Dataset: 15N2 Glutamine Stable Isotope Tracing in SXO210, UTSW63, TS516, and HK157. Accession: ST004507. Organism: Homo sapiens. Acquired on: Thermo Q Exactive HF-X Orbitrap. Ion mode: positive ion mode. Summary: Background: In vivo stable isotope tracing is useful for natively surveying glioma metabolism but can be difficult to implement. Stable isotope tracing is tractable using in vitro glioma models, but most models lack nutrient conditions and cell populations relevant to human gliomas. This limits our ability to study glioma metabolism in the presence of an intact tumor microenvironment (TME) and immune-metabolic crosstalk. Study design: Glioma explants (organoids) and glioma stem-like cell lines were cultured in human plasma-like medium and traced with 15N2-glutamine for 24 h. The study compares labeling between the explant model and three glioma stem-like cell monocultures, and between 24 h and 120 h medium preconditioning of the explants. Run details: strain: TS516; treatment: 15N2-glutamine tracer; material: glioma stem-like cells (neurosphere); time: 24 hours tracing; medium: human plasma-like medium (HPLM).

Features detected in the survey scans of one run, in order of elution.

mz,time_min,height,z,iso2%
487.993,10.72,3.6e4,-,-
103.061,10.72,3.2e4,-,-
481.985,10.72,2.9e4,-,-
139.050,10.72,2.9e4,-,-
80.954,10.72,2.8e4,-,-
336.846,10.72,2.5e4,-,-
432.084,10.72,2.4e4,-,-
444.030,10.74,2.6e5,1,-
90.074,10.74,4.5e4,-,-
294.876,10.74,3.5e4,-,-
309.164,10.74,2.9e4,-,-
152.056,10.74,2.8e4,-,-
142.947,10.76,1.2e5,-,-
80.948,10.76,1.1e5,-,-
236.898,10.76,3.8e4,-,-
299.060,10.76,2.5e4,-,-
400.886,10.76,2.3e4,-,-
175.143,10.78,1.7e5,-,-
260.906,10.78,3.4e4,-,-
297.099,10.80,2.6e4,-,-
461.898,10.80,2.5e4,-,-
375.007,10.82,5.2e4,-,-
153.063,10.82,4.4e4,-,-
506.943,10.82,3.9e4,-,-
202.885,10.82,3.3e4,-,-
522.929,10.82,2.4e4,-,-
352.053,10.82,2.3e4,-,-
269.017,10.84,1.4e5,-,-
96.921,10.84,9.5e4,-,-
250.891,10.84,5.4e4,-,-
200.893,10.84,5.1e4,-,-
115.094,10.84,4.1e4,-,-
144.047,10.84,3.5e4,-,-
150.026,10.84,2.6e4,-,-
172.922,10.84,2.6e4,-,-
316.949,10.84,2.6e4,-,-
78.955,10.86,3.5e5,-,-
484.973,10.86,1.4e5,-,-
304.898,10.86,8.3e4,-,-
338.882,10.86,7.6e4,-,-
